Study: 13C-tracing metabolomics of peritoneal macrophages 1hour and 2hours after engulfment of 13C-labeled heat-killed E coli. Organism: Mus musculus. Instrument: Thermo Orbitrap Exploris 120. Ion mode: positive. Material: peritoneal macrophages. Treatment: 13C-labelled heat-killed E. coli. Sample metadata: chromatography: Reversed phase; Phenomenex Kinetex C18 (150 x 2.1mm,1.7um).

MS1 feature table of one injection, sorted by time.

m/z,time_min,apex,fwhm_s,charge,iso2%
118.017,3.86,1.2e5,2,-,-
726.868,3.86,6.6e5,2,-,-
782.780,3.86,5.2e5,5,-,-
852.337,3.86,2.1e5,3,-,-
154.986,3.86,1.6e5,6,-,-
155.974,3.86,1.3e5,15,-,-
131.035,3.87,3.7e5,2,-,-
91.028,3.87,2.6e5,5,-,-
117.026,3.87,1.3e5,5,-,-
181.014,3.87,1.3e5,3,-,-
195.102,3.87,1.0e5,3,-,-
678.478,3.87,2.6e5,3,-,-
277.860,3.87,1.6e5,8,-,-
153.139,3.87,1.5e5,5,-,-
330.916,3.87,1.5e5,5,-,-
847.844,3.88,5.1e5,4,-,-
782.549,3.88,3.5e5,2,-,-
107.020,3.88,2.5e5,11,-,-
925.103,3.88,2.6e5,3,-,-
70.013,3.88,2.1e5,6,-,-
91.007,3.88,1.7e5,2,-,-
154.486,3.88,1.2e5,2,-,-
96.011,3.88,1.1e5,4,-,-
783.009,3.88,3.0e5,3,-,-
89.011,3.88,2.2e5,9,-,-
96.515,3.88,2.1e5,3,-,-
181.996,3.88,1.8e5,4,-,-
295.871,3.88,1.1e5,3,-,-
140.991,3.88,8.8e4,4,-,-
131.035,3.89,2.4e5,4,-,-
173.030,3.89,1.7e5,9,-,-
123.048,3.89,1.0e5,2,-,-
149.940,3.89,1.3e5,9,-,-
112.967,3.89,1.2e5,4,-,-
284.911,3.89,1.1e5,3,-,-
74.096,3.90,1.3e5,7,-,-
346.009,3.90,1.1e5,6,-,-
143.040,3.90,8.6e4,2,-,-
110.523,3.90,2.0e5,2,-,-
191.001,3.91,1.5e5,3,-,-
82.022,3.91,1.3e5,5,-,-
313.929,3.91,1.1e5,2,-,-
359.819,3.91,9.7e4,3,-,-
114.558,3.91,9.0e4,2,-,-
848.012,3.92,2.8e5,2,-,-
924.921,3.92,2.2e5,3,-,-
123.049,3.92,9.5e4,3,-,-
160.970,3.92,7.6e4,14,-,-
99.056,3.92,8.7e4,9,-,-
119.029,3.92,2.7e5,1,-,-
235.960,3.92,6.2e4,3,-,-
119.014,3.93,9.4e5,5,-,-
150.128,3.93,1.4e5,8,-,-
109.516,3.93,8.5e4,2,-,-
138.980,3.93,8.3e4,3,-,-
101.012,3.93,1.2e5,5,-,-
710.079,3.93,1.2e5,2,-,-
78.500,3.93,7.8e4,4,-,-
132.004,3.93,7.5e4,7,-,-
102.533,3.93,5.8e4,4,-,-
782.549,3.94,1.7e5,2,-,-
172.991,3.94,1.0e5,3,-,-
69.495,3.94,8.6e4,4,-,-
925.010,3.94,7.6e4,2,-,-
154.993,3.94,3.3e5,2,-,-
138.480,3.94,2.6e5,14,-,-
167.982,3.94,1.2e5,6,-,-
157.994,3.94,8.8e4,2,-,-
133.927,3.94,8.7e4,14,-,-
130.159,3.94,6.4e4,4,-,-
182.990,3.95,1.3e5,2,-,-
200.991,3.95,1.3e5,3,-,-
104.031,3.95,1.2e5,6,-,-
69.994,3.95,1.1e5,3,-,-
166.983,3.95,8.4e4,3,-,-
133.033,3.95,8.4e4,3,-,-
166.954,3.95,7.2e4,3,-,-
147.971,3.95,5.4e5,12,-,-
247.943,3.95,1.7e5,15,-,-
249.957,3.95,1.1e5,4,-,-
157.988,3.95,9.5e4,7,-,-
92.005,3.95,5.7e4,2,-,-
91.505,3.96,6.9e5,3,-,-
709.935,3.96,1.3e5,1,-,-
264.943,3.96,7.9e4,2,-,-
99.015,3.96,6.2e4,2,-,-
119.029,3.96,2.7e5,8,-,-
219.019,3.96,1.5e5,16,-,-
258.886,3.96,1.4e5,12,-,-
72.937,3.96,1.1e5,5,-,-
213.946,3.96,1.0e5,10,-,-
215.980,3.96,9.3e4,3,-,-
269.211,3.96,8.6e4,3,-,-
102.092,3.96,8.6e4,3,-,-
126.956,3.96,8.2e4,3,-,-
302.896,3.97,1.1e5,11,-,-
254.949,3.97,6.6e4,5,-,-
145.035,3.97,1.1e5,9,-,-
89.003,3.97,9.0e4,8,-,-
88.076,3.97,7.9e4,13,-,-
227.983,3.97,4.6e5,14,-,-
111.985,3.97,2.7e5,11,-,-
250.973,3.97,1.2e5,9,-,-
363.790,3.97,9.9e4,12,-,-
119.957,3.97,9.0e4,3,-,-
248.902,3.97,7.5e4,5,-,-
145.985,3.97,7.4e4,3,-,-
313.929,3.97,6.9e4,3,-,-
303.884,3.98,2.3e5,11,-,-
91.009,3.98,1.6e5,4,-,-
369.352,3.98,1.0e5,10,-,-
74.060,3.98,1.0e5,9,-,-
355.876,3.98,7.2e4,5,-,-
196.997,3.98,6.7e4,5,-,-
417.847,3.98,5.2e4,3,-,-
305.899,3.98,5.4e5,12,-,-
242.035,3.98,2.3e5,19,-,-
187.960,3.98,1.4e5,9,-,-
295.871,3.98,1.3e5,11,-,-
170.469,3.98,1.1e5,2,-,-
132.978,3.98,8.0e4,3,-,-
167.986,3.98,7.5e4,5,-,-
199.013,3.98,7.5e4,6,-,-
157.976,3.98,7.0e4,3,-,-
186.993,3.98,6.6e4,6,-,-
147.970,3.99,5.7e5,1,-,-
247.468,3.99,1.1e5,4,-,-
131.023,3.99,9.7e4,2,-,-
249.939,3.99,7.5e4,7,-,-
111.549,3.99,7.1e4,2,-,-
156.976,3.99,3.2e5,3,-,-
105.520,3.99,1.9e5,4,-,-
67.996,3.99,1.3e5,11,-,-
114.558,3.99,7.3e4,2,-,-
177.980,4.00,1.1e5,8,-,-
170.985,4.00,8.9e4,9,-,-
114.961,4.00,8.6e4,7,-,-
102.509,4.00,7.5e4,2,-,-
148.472,4.00,6.7e4,8,-,-
154.475,4.00,6.5e4,1,-,-
408.788,4.00,6.0e4,4,-,-
128.951,4.00,9.1e5,17,-,-
156.966,4.00,4.7e5,19,-,-
107.518,4.00,2.1e5,6,-,-
159.962,4.00,2.0e5,15,-,-
163.991,4.00,1.7e5,3,-,-
112.023,4.00,9.2e4,4,-,-
297.917,4.00,6.2e4,4,-,-
285.894,4.01,2.7e5,11,-,-
149.956,4.01,1.4e5,9,-,-
100.932,4.01,1.0e5,5,-,-
225.987,4.01,7.1e4,6,-,-
426.798,4.01,5.5e4,3,-,-
288.891,4.01,1.0e5,4,-,-
329.919,4.01,8.9e4,5,-,-
173.001,4.01,8.9e4,14,-,-
119.516,4.01,8.2e4,9,-,-
163.984,4.01,7.5e4,8,-,-
172.996,4.01,6.3e4,4,-,-
194.982,4.01,5.1e4,14,-,-
294.863,4.01,2.4e5,18,-,-
404.816,4.01,2.2e5,11,-,-
201.991,4.01,1.2e5,8,-,-
274.901,4.01,1.1e5,9,-,-
156.011,4.01,1.1e5,9,-,-
154.486,4.01,8.0e4,6,-,-
69.495,4.01,8.0e4,2,-,-
300.921,4.01,7.7e4,9,-,-
153.127,4.01,5.7e4,4,-,-
184.961,4.02,2.0e5,14,-,-
114.972,4.02,1.4e5,7,-,-
246.862,4.02,1.2e5,8,-,-
174.977,4.02,9.4e4,15,-,-
296.860,4.02,9.3e4,13,-,-
449.814,4.02,9.2e4,5,-,-
132.975,4.02,8.8e4,11,-,-
135.970,4.02,8.4e4,7,-,-
346.009,4.02,4.6e4,2,-,-
154.993,4.02,3.6e5,2,-,-
172.006,4.02,3.3e5,24,-,-
326.920,4.02,1.9e5,15,-,-
143.959,4.02,1.5e5,2,-,-
101.012,4.02,1.5e5,2,-,-
154.995,4.02,1.4e5,2,-,-
72.937,4.02,1.3e5,6,-,-
131.035,4.02,1.2e5,2,-,-
122.964,4.02,1.2e5,4,-,-
190.004,4.02,1.1e5,7,-,-
174.021,4.02,1.1e5,17,-,-
235.000,4.02,7.3e4,5,-,-
381.801,4.02,5.1e4,5,-,-
153.998,4.02,5.0e4,7,-,-
193.999,4.02,4.5e4,4,-,-
119.536,4.03,5.9e5,26,-,-
299.913,4.03,3.9e5,11,-,-
119.528,4.03,1.5e5,4,-,-
154.986,4.03,1.1e5,4,-,-
78.500,4.03,1.0e5,4,-,-
172.996,4.03,1.0e5,2,-,-
97.969,4.03,1.0e5,2,-,-
217.003,4.03,9.6e4,9,-,-
120.526,4.03,8.7e4,7,-,-
197.001,4.03,8.2e4,11,-,-
163.491,4.03,7.0e4,5,-,-
109.516,4.03,6.9e4,13,-,-
133.530,4.03,5.8e4,3,-,-
115.964,4.03,9.2e5,3,-,-
304.892,4.03,7.6e5,14,-,-
396.903,4.03,2.6e5,16,-,-
275.889,4.03,1.2e5,8,-,-
83.536,4.03,1.1e5,4,-,-
202.016,4.03,9.8e4,6,-,-
174.957,4.03,8.5e4,6,-,-
160.965,4.03,7.0e4,4,-,-
121.966,4.03,6.8e4,5,-,-
117.026,4.03,6.5e4,5,-,-
145.468,4.03,5.9e4,2,-,-
271.895,4.03,5.5e4,2,-,-
200.996,4.04,5.9e5,27,1,-
148.977,4.04,5.6e5,21,-,-
204.967,4.04,4.4e5,22,-,-
100.014,4.04,2.3e5,2,-,-
146.961,4.04,2.1e5,14,-,-
143.959,4.04,1.7e5,1,-,-
185.984,4.04,8.4e4,3,-,-
119.957,4.04,7.8e4,6,-,-
170.981,4.04,7.2e4,6,-,-
364.798,4.04,5.6e4,2,-,-
318.908,4.04,5.5e4,4,-,-
189.008,4.04,5.1e4,3,-,-
326.937,4.04,4.9e4,3,-,-
276.897,4.04,5.4e5,14,-,-
217.998,4.04,3.0e5,12,-,-
200.991,4.04,1.8e5,6,-,-
359.819,4.04,1.2e5,6,-,-
247.468,4.04,1.0e5,2,-,-
303.904,4.04,7.1e4,9,-,-
278.897,4.04,7.1e4,9,-,-
130.967,4.05,7.5e5,19,-,-
155.003,4.05,1.4e5,5,-,-
77.001,4.05,1.3e5,14,-,-
83.037,4.05,1.0e5,3,-,-
386.874,4.05,8.1e4,7,-,-
193.504,4.05,7.1e4,2,-,-
120.037,4.05,6.7e4,3,-,-
177.974,4.05,6.3e4,8,-,-
113.518,4.05,5.4e4,3,-,-
277.905,4.05,5.3e4,1,-,-
284.267,4.05,4.7e4,3,-,-
199.001,4.05,4.5e4,8,-,-
157.974,4.05,2.1e5,10,-,-
234.957,4.05,1.3e5,15,-,-
78.500,4.05,8.3e4,4,-,-
709.934,4.05,7.6e4,2,-,-
86.006,4.05,7.2e4,6,-,-
481.725,4.05,7.1e4,9,-,-
264.873,4.05,6.1e4,5,-,-
74.033,4.05,4.7e4,4,-,-
127.457,4.05,4.4e4,3,-,-
157.976,4.05,4.3e4,2,-,-
99.011,4.06,7.1e5,4,-,-
129.979,4.06,1.7e5,21,-,-
202.012,4.06,8.8e4,6,-,-
184.989,4.06,7.4e4,5,-,-
102.533,4.06,7.2e4,2,-,-
97.992,4.06,6.7e4,7,-,-
221.994,4.06,6.7e4,6,-,-
313.929,4.06,4.7e4,5,-,-
132.978,4.06,1.1e5,7,-,-
288.892,4.06,1.1e5,2,-,-
82.022,4.06,8.2e4,13,-,-
214.004,4.06,7.5e4,5,-,-
91.006,4.06,6.3e4,2,-,-
182.497,4.06,5.5e4,2,-,-
213.185,4.06,5.4e4,2,-,-
87.505,4.06,4.6e4,5,-,-
102.010,4.06,4.0e4,3,-,-
143.959,4.06,2.0e5,2,-,-
120.025,4.06,9.5e4,2,-,-
174.957,4.06,7.8e4,2,-,-
146.973,4.06,7.6e4,4,-,-
355.876,4.06,7.3e4,9,-,-
373.887,4.06,6.7e4,10,-,-
119.523,4.06,6.6e4,2,-,-
154.979,4.06,6.6e4,2,-,-
183.021,4.06,5.5e4,5,-,-
160.973,4.07,1.1e5,12,-,-
235.960,4.07,6.5e4,8,-,-
161.494,4.07,5.7e4,1,-,-
143.963,4.07,5.5e4,3,-,-
193.930,4.07,1.1e5,2,-,-
76.039,4.07,8.3e4,9,-,-
154.475,4.07,5.8e4,4,-,-
115.964,4.08,8.4e5,12,-,-
117.935,4.08,9.8e4,10,-,-
336.803,4.08,4.7e4,4,-,-
69.495,4.08,4.4e4,1,-,-
308.887,4.08,3.7e4,2,-,-
119.029,4.08,2.5e5,5,-,-
120.026,4.08,1.1e5,3,-,-
91.009,4.08,9.8e4,3,-,-
394.788,4.08,6.3e4,9,-,-
171.138,4.08,4.4e4,4,-,-
153.033,4.08,4.0e4,5,-,-
112.528,4.09,3.6e5,15,-,-
114.972,4.09,1.1e5,10,-,-
172.996,4.09,6.7e4,2,-,-
83.039,4.09,6.5e4,8,-,-
102.509,4.09,6.5e4,3,-,-
271.894,4.09,4.7e4,1,-,-
131.022,4.09,4.5e4,3,-,-
199.169,4.09,4.2e4,4,-,-
81.045,4.09,9.2e4,4,-,-
173.959,4.09,6.2e4,6,-,-
297.917,4.09,6.1e4,3,-,-
215.980,4.09,4.5e4,2,-,-
248.902,4.09,4.0e4,2,-,-
182.991,4.10,1.0e5,5,-,-
96.515,4.10,6.9e4,4,-,-
330.916,4.10,6.3e4,3,-,-
256.264,4.10,4.4e4,3,-,-
120.037,4.10,9.0e4,6,-,-
247.468,4.10,8.9e4,6,-,-
170.488,4.10,7.7e4,4,-,-
318.792,4.10,3.9e4,5,-,-
163.965,4.10,3.8e4,2,-,-
190.988,4.10,3.7e4,5,-,-
96.011,4.10,6.4e4,2,-,-
160.984,4.10,5.5e4,8,-,-
426.218,4.10,5.5e4,5,-,-
161.494,4.10,4.8e4,6,-,-
162.998,4.11,1.3e5,19,-,-
127.972,4.11,7.0e4,8,-,-
78.500,4.11,6.8e4,3,-,-
190.967,4.11,6.8e4,14,-,-
175.977,4.11,5.9e4,11,-,-
226.012,4.11,5.4e4,5,-,-
143.981,4.11,4.3e4,2,-,-
253.216,4.11,4.8e4,3,-,-
154.979,4.11,4.7e4,3,-,-
102.553,4.11,4.4e4,4,-,-
141.962,4.11,4.4e4,4,-,-
417.847,4.11,4.3e4,2,-,-
143.959,4.12,1.3e5,4,-,-
288.890,4.12,8.0e4,5,-,-
128.971,4.12,6.2e4,6,-,-
139.982,4.12,5.7e4,8,-,-
160.965,4.12,5.5e4,4,-,-
297.242,4.12,5.3e4,6,-,-
408.788,4.12,5.1e4,6,-,-
137.964,4.12,4.7e4,7,-,-
105.516,4.12,3.8e4,2,-,-
156.991,4.12,6.0e5,2,-,-
133.975,4.12,9.6e4,4,-,-
154.994,4.12,8.6e4,3,-,-
175.492,4.12,5.8e4,4,-,-
69.495,4.12,5.5e4,4,-,-
143.107,4.12,5.1e4,4,-,-
91.008,4.12,5.0e4,1,-,-
145.930,4.12,3.6e4,3,-,-
141.114,4.13,2.3e5,18,-,-
155.987,4.13,1.0e5,4,-,-
249.957,4.13,6.3e4,7,-,-
254.949,4.13,5.5e4,5,-,-
185.984,4.13,4.8e4,2,-,-
111.541,4.13,4.6e4,7,-,-
193.504,4.13,6.6e4,6,-,-
94.547,4.13,6.5e4,2,-,-
138.980,4.13,6.4e4,6,-,-
224.465,4.13,5.9e4,1,-,-
100.932,4.14,5.4e4,5,-,-
158.966,4.14,5.1e4,4,-,-
114.092,4.14,4.0e4,2,-,-
170.981,4.14,3.7e4,3,-,-
91.505,4.14,4.1e5,1,-,-
100.014,4.14,2.6e5,16,-,-
101.012,4.14,9.5e4,2,-,-
69.045,4.15,9.3e4,15,-,-
102.509,4.15,8.0e4,4,-,-
153.998,4.15,5.1e4,3,-,-
113.518,4.15,4.8e4,5,-,-
308.887,4.15,4.6e4,2,-,-
318.908,4.15,4.4e4,7,-,-
91.009,4.15,6.9e4,2,-,-
174.957,4.15,6.4e4,15,-,-
154.986,4.15,6.3e4,6,-,-
182.980,4.15,6.2e4,4,-,-
211.941,4.15,4.4e4,4,-,-
119.029,4.15,1.4e5,5,-,-
157.988,4.15,6.0e4,6,-,-
87.505,4.15,4.1e4,2,-,-
98.016,4.16,1.8e5,4,-,-
90.507,4.16,9.3e5,1,-,-
91.505,4.16,3.5e5,14,-,-
165.983,4.16,2.0e5,6,-,-
143.959,4.16,1.2e5,2,-,-
80.050,4.16,4.6e4,2,-,-
141.955,4.16,4.1e4,3,-,-
158.957,4.17,4.8e4,12,-,-
140.041,4.17,4.8e4,3,-,-
